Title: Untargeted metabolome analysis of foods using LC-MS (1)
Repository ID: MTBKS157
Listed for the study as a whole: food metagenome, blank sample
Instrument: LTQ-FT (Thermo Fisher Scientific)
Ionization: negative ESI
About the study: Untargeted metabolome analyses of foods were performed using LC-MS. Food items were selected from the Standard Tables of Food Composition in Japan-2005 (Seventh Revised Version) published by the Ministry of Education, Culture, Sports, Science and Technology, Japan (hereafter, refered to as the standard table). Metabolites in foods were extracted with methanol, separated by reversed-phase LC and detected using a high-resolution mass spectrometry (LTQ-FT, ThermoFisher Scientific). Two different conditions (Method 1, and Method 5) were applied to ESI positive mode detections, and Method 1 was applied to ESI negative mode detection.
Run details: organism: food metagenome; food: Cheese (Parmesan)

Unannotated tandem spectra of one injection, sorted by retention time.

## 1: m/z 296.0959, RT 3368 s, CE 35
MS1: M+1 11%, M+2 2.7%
strong (>30%): 148.075 159.989 234.199 248.158
medium (5-30%): 100.008 147.030 164.046 186.047 204.137 205.071 230.154 252.166 278.123
weak (<5%): 156.022

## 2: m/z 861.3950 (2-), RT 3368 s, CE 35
strong (>30%): 741.467 1465.605 1466.595
medium (5-30%): 717.340 718.134 723.350 726.357 732.349 732.955 742.222 838.071 843.883 844.683 847.165 993.543 1434.987 1435.655 1436.627 1447.514 1464.743 1467.756
weak (<5%): 530.572

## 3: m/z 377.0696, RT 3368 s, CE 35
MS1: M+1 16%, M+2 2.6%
strong (>30%): 297.181

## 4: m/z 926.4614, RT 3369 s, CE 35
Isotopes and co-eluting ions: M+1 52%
strong (>30%): 811.502
medium (5-30%): 413.410 510.314 810.870 908.441
weak (<5%): 415.279 792.425 793.596

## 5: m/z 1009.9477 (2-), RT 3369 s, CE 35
strong (>30%): 966.570 988.513
medium (5-30%): 667.430 668.436 785.593
weak (<5%): 655.540 669.383 671.267 672.497 786.466 991.511

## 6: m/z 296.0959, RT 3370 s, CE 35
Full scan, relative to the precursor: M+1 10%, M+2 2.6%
strong (>30%): 147.974 160.039 234.089 248.134
medium (5-30%): 146.941 164.058 186.060 204.120 205.125 230.167 252.187 278.093
weak (<5%): 99.926 187.117

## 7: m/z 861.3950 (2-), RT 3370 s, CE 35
strong (>30%): 741.516 1465.597 1466.590
medium (5-30%): 717.293 718.131 723.512 726.325 732.364 838.089 844.109 847.111 993.520 1434.817 1435.628 1436.684 1447.641 1464.771 1467.649
weak (<5%): 530.077 936.502 992.540 1061.479

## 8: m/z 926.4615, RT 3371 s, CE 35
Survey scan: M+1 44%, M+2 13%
strong (>30%): 811.395
medium (5-30%): 413.377 510.280 908.452
weak (<5%): 415.265 882.475

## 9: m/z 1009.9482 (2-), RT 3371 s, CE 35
strong (>30%): 668.454 966.565 988.489
medium (5-30%): 655.456 667.495 669.490 784.971 785.641 786.520 1985.782
weak (<5%): 540.462 543.231 544.380 649.380 671.410 672.517 796.626 878.608 991.700

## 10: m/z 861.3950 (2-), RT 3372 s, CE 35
strong (>30%): 717.945 741.791 1465.668 1466.664 1467.625
medium (5-30%): 531.147 723.732 726.828 732.834 733.479 742.622 838.402 839.110 844.336 845.027 847.453 848.058 1435.672 1436.610 1437.610 1448.644 1468.695

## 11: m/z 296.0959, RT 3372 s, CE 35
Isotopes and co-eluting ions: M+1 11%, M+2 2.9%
strong (>30%): 148.045 159.944 234.121 248.098
medium (5-30%): 146.943 164.089 186.081 204.102 205.085 230.196 252.161 278.132
weak (<5%): 100.007

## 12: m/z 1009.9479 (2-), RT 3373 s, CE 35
strong (>30%): 667.417 668.415 785.550
medium (5-30%): 353.255 354.218 543.373 544.449 650.472 654.537 655.518 669.464 671.427 672.378 784.506 796.533 834.587 878.593 991.577
weak (<5%): 539.551 649.408 992.697 1940.873

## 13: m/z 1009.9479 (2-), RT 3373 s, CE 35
strong (>30%): 667.460 668.452 966.619 988.489
medium (5-30%): 353.248 354.227 544.367 654.483 655.454 669.512 671.780 672.621 784.847 785.588 878.409 991.598 1970.193
weak (<5%): 543.445 650.466 786.653 796.537 834.550

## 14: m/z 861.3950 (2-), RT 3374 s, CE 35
strong (>30%): 717.773 741.742 1465.797 1466.670 1467.610
medium (5-30%): 718.639 723.730 726.749 727.659 732.745 733.514 742.494 838.531 844.577 847.694 994.522 1435.579 1436.706 1437.684 1448.665 1465.033 1468.681

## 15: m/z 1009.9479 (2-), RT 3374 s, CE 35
strong (>30%): 966.753 988.671
medium (5-30%): 669.498 1996.637
weak (<5%): 668.404 786.522

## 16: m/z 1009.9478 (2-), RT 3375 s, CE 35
strong (>30%): 667.470 668.445
medium (5-30%): 353.413 538.555 543.474 544.403 654.448 655.444 669.481 671.471 672.538 784.621 785.545 786.558 796.524 834.445 878.482 991.533
weak (<5%): 354.385 444.407 539.505 992.644

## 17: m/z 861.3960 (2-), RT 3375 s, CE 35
strong (>30%): 718.128 742.006 838.660 848.078 1465.838 1466.648 1467.583
medium (5-30%): 724.154 726.645 732.854 733.514 844.597 845.398 847.389 937.480 1062.559 1435.571 1436.628 1437.685 1448.645 1449.587 1468.551

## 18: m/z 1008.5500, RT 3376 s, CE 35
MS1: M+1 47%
strong (>30%): 667.458
medium (5-30%): 353.324 538.408 543.412 649.548 654.382 671.463 784.488 795.522 877.385 943.267 990.592
weak (<5%): 443.436 481.509 540.376 833.636 879.641 986.582

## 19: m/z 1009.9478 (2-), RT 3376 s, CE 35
strong (>30%): 966.791 988.520 989.143
medium (5-30%): 667.490 668.472 669.407 786.473
weak (<5%): 655.462 673.479 785.336 879.533 992.664

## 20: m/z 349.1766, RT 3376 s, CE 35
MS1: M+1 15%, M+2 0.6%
strong (>30%): 130.028 218.069
medium (5-30%): 164.095 200.011 216.143 219.049 260.132 277.170 305.199
weak (<5%): 131.088 146.985 184.109 201.131

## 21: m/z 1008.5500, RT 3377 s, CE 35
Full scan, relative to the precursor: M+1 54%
strong (>30%): 667.471
medium (5-30%): 353.263 538.478 543.488 654.372 671.469 784.523 795.584 833.522 877.454 943.347 990.608
weak (<5%): 340.384 443.321 540.320 649.436 668.513 885.240 986.820

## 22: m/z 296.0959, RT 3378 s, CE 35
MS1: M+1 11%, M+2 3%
strong (>30%): 148.033 160.072 234.144 248.129
medium (5-30%): 147.008 186.108 187.191 204.143 205.132 230.232 235.200 249.127 252.142 253.160 278.209
weak (<5%): 149.113 161.145 164.055 189.045 231.259 279.092

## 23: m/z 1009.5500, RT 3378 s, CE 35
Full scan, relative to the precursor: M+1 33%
strong (>30%): 667.407 668.444
medium (5-30%): 353.374 543.384 654.462 671.437 672.551 784.474 785.494 877.432 990.574 991.544
weak (<5%): 354.438 443.323 538.439 544.485 649.422 653.698 655.434 795.481 833.567 878.489

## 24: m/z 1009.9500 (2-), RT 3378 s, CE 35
strong (>30%): 667.480 668.468
medium (5-30%): 353.331 354.355 544.439 654.504 655.420 669.523 671.477 672.472 784.508 785.541 786.598 796.539 878.439 991.546
weak (<5%): 538.461 540.487 543.286 650.479 834.693 992.569

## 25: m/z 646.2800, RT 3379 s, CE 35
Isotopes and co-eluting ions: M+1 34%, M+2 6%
strong (>30%): 349.225
medium (5-30%): 296.194
weak (<5%): 350.073 351.111 628.142

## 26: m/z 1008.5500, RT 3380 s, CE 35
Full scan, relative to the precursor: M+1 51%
strong (>30%): 667.479
medium (5-30%): 353.265 543.491 654.488 671.479 784.489 833.480 877.370 943.064 990.627
weak (<5%): 443.425 481.395 538.509 540.362 649.350 715.629 780.835 795.586 943.843 985.711

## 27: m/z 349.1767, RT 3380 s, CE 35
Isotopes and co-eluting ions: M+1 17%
strong (>30%): 130.037 218.134
medium (5-30%): 164.020 200.139 216.183 260.246 277.263 305.282

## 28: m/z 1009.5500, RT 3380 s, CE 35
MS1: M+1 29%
strong (>30%): 667.491 668.457
medium (5-30%): 353.321 543.445 654.483 671.479 672.513 784.510 785.534 795.478 833.498 877.412 990.565
weak (<5%): 354.379 443.296 538.437 649.447 650.519 655.542 796.545 878.526 991.630

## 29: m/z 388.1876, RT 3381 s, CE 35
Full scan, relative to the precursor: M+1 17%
strong (>30%): 203.045
medium (5-30%): 159.059 166.084 184.128 259.212 344.214
weak (<5%): 116.039 272.202 316.341

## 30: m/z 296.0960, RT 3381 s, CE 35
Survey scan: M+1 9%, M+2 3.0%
strong (>30%): 160.044 234.101 248.083
medium (5-30%): 147.023 147.969 161.009 186.108 187.102 204.088 205.152 230.148 235.127 249.119 253.111 278.089
weak (<5%): 149.037 164.044 189.096 206.155 231.177 252.099 279.123

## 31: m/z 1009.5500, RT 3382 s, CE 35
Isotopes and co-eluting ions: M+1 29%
strong (>30%): 667.442 668.493
medium (5-30%): 353.322 538.427 543.362 649.454 654.449 671.467 672.541 784.474 785.460 795.517 877.454 990.544 991.635
weak (<5%): 443.457 544.370 650.452 655.560 833.498 834.584 878.512

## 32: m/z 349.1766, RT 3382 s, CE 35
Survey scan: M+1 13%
strong (>30%): 130.069 218.039
medium (5-30%): 164.083 200.094 216.092 260.153 277.274 305.281
weak (<5%): 115.938 242.202

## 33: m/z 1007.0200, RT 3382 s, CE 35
strong (>30%): 582.459 942.077 942.678 985.796
medium (5-30%): 339.245 436.221 666.697 706.260 715.007 715.634 770.300 779.148 788.261 827.745 875.832 884.696 933.488 966.978 975.912 984.821 988.942 989.613

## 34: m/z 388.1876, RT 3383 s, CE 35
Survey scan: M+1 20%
strong (>30%): 203.050
medium (5-30%): 159.148 166.059 184.117 259.185 344.293
weak (<5%): 115.972 272.251 316.243 350.098

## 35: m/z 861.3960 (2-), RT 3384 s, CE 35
strong (>30%): 1464.542 1465.668
medium (5-30%): 530.096 716.933 723.130 725.865 731.868 740.862 741.573 837.493 843.390 846.578 992.491 1434.654 1435.518 1446.586
weak (<5%): 441.150 717.826 732.551 935.596 1060.563 1447.610

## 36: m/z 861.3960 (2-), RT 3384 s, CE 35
strong (>30%): 717.123 741.144 1464.589 1465.589
medium (5-30%): 529.857 723.174 725.935 732.143 837.543 843.302 844.129 846.660 935.418 1060.345 1434.521 1435.668 1446.569 1466.561
weak (<5%): 441.172 726.555 992.465 1447.657

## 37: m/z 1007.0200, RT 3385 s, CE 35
strong (>30%): 942.363 985.779
medium (5-30%): 339.343 436.297 582.352 666.821 679.311 706.389 715.096 778.933 788.398 836.688 875.817 884.829 921.172 933.302 934.105 943.316 976.109 984.762 989.129 989.930

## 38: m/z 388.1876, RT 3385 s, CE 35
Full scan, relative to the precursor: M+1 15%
strong (>30%): 203.041
medium (5-30%): 159.092 184.028 259.109 344.215
weak (<5%): 116.004 142.105 166.166 272.293 316.176 350.156

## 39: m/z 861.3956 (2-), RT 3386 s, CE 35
strong (>30%): 732.081 741.116 837.629 846.762 1464.612 1465.624
medium (5-30%): 530.041 716.884 717.525 723.073 725.854 843.632 935.579 992.444 1060.581 1434.622 1435.609 1446.525 1447.504 1466.702
weak (<5%): 441.296 749.536

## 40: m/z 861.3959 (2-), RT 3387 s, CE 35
strong (>30%): 741.062 1464.556 1465.687
medium (5-30%): 529.890 716.967 722.907 725.997 731.910 732.565 837.622 843.612 846.565 935.536 992.491 1434.537 1435.430 1446.559
weak (<5%): 240.187 498.435 723.524 1060.445 1447.599

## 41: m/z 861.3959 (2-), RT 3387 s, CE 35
strong (>30%): 732.133 741.144 1464.562 1465.646
medium (5-30%): 529.926 716.889 717.561 722.876 723.574 726.210 741.972 837.332 838.057 843.578 846.461 847.079 992.522 1434.628 1435.621 1436.562 1446.704 1466.645

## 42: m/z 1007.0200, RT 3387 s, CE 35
strong (>30%): 942.346
medium (5-30%): 339.349 582.456 666.580 679.349 706.282 714.931 715.594 779.075 788.344 828.176 875.796 884.783 933.396 934.129 984.728 985.786 988.905 989.555
weak (<5%): 836.512 966.856 975.657

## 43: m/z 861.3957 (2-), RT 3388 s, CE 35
strong (>30%): 717.115 741.146 1464.551 1465.617
medium (5-30%): 723.245 726.096 732.106 837.381 837.987 843.611 846.752 992.609 1060.513 1434.595 1435.611 1446.517 1447.625 1466.757
weak (<5%): 529.736 530.620 935.419 993.605

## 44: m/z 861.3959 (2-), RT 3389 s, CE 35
strong (>30%): 1464.617
medium (5-30%): 716.996 723.025 725.973 731.992 740.925 741.590 837.518 843.599 846.578 992.607 1434.569 1435.679 1446.481 1465.714
weak (<5%): 240.247 441.129 529.932 531.184 935.518 1060.434 1447.552

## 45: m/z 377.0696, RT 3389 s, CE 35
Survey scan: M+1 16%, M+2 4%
strong (>30%): 297.161
weak (<5%): 298.162

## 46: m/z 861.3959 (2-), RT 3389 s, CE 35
strong (>30%): 732.061 741.163 1464.610 1465.649 1466.609
medium (5-30%): 716.879 717.668 723.127 725.835 726.668 732.947 742.023 837.649 843.392 844.094 846.744 847.509 992.435 1060.579 1434.578 1435.593 1436.671

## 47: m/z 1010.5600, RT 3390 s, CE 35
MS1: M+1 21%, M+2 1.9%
strong (>30%): 667.477 668.453 669.506
medium (5-30%): 353.295 354.362 544.397 650.464 654.413 655.425 656.469 671.371 672.406 784.667 785.572 786.647 796.555 834.551 878.562 966.544 988.524 991.581 992.569

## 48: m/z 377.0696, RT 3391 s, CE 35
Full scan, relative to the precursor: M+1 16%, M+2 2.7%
strong (>30%): 297.163
weak (<5%): 298.156

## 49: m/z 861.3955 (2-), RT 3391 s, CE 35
strong (>30%): 716.927 732.130 741.177 843.702 846.654 1464.582 1465.603 1466.594
medium (5-30%): 717.608 723.140 725.950 732.910 742.033 837.308 837.993 847.580 935.508 992.552 1434.565 1435.629 1446.520 1447.568

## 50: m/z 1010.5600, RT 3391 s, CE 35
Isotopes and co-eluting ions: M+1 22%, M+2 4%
strong (>30%): 667.643 668.487 669.550 785.515
medium (5-30%): 353.262 354.342 544.464 650.514 654.486 655.457 671.575 672.476 673.585 784.744 786.599 796.262 834.616 878.481 966.679 988.394 991.581 992.711

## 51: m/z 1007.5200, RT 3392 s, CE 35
strong (>30%): 942.406 985.752
medium (5-30%): 339.327 582.318 667.240 679.524 706.685 714.960 715.649 779.107 788.405 837.133 885.043 933.331 934.032 934.717 943.207 977.295 984.864 986.697 988.874 989.698

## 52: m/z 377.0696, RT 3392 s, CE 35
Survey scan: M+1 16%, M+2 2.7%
strong (>30%): 297.189
medium (5-30%): 298.184

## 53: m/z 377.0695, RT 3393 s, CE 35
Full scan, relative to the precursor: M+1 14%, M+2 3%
strong (>30%): 297.145

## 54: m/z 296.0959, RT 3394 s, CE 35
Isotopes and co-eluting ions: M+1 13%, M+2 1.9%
strong (>30%): 160.102 234.108 248.083
medium (5-30%): 146.971 147.976 186.119 204.100 205.041 230.068 278.065
weak (<5%): 252.117 253.191

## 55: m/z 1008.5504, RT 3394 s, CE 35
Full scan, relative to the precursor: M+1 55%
strong (>30%): 667.490 668.417 669.515 785.495
medium (5-30%): 353.285 354.352 543.259 544.464 650.552 654.626 655.495 671.536 672.519 673.532 784.389 786.575 796.532 878.438 879.621 966.397 988.635 991.566

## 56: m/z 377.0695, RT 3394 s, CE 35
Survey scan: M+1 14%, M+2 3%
strong (>30%): 297.138
medium (5-30%): 298.176

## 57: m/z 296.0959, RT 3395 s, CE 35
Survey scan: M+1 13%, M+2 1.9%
strong (>30%): 234.084 253.112
medium (5-30%): 120.955 148.016 159.931 165.046 186.072 189.103 230.199 235.201 248.163 251.164 278.122
weak (<5%): 107.093 147.133 160.991 187.142 204.043 205.015 249.160 279.260

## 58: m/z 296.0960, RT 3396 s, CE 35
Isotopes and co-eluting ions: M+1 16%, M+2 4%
strong (>30%): 160.059 234.098 248.161
medium (5-30%): 146.948 148.062 186.075 204.087 205.148 230.179 252.158 253.206 278.195
weak (<5%): 112.012 189.113

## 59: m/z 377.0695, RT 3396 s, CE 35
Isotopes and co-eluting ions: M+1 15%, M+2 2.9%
strong (>30%): 297.202
medium (5-30%): 298.195

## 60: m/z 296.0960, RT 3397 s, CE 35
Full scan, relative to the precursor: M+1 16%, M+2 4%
strong (>30%): 253.134
medium (5-30%): 121.039 148.053 160.057 165.093 186.052 189.125 230.142 234.100 235.174 248.099 251.173
weak (<5%): 107.042 119.035 146.942 204.111 205.134 249.089 278.101 279.219

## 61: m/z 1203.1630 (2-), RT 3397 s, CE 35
strong (>30%): 1159.352 1181.264
weak (<5%): 1008.678

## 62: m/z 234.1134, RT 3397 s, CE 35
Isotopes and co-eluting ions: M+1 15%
strong (>30%): 163.992
medium (5-30%): 147.047

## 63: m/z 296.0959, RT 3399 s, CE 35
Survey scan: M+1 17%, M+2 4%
strong (>30%): 160.083 234.112 248.160
medium (5-30%): 146.930 148.008 186.120 204.067 205.158 230.233 252.118 253.221 278.122
weak (<5%): 156.034 164.044 174.148 189.071 251.213 277.167
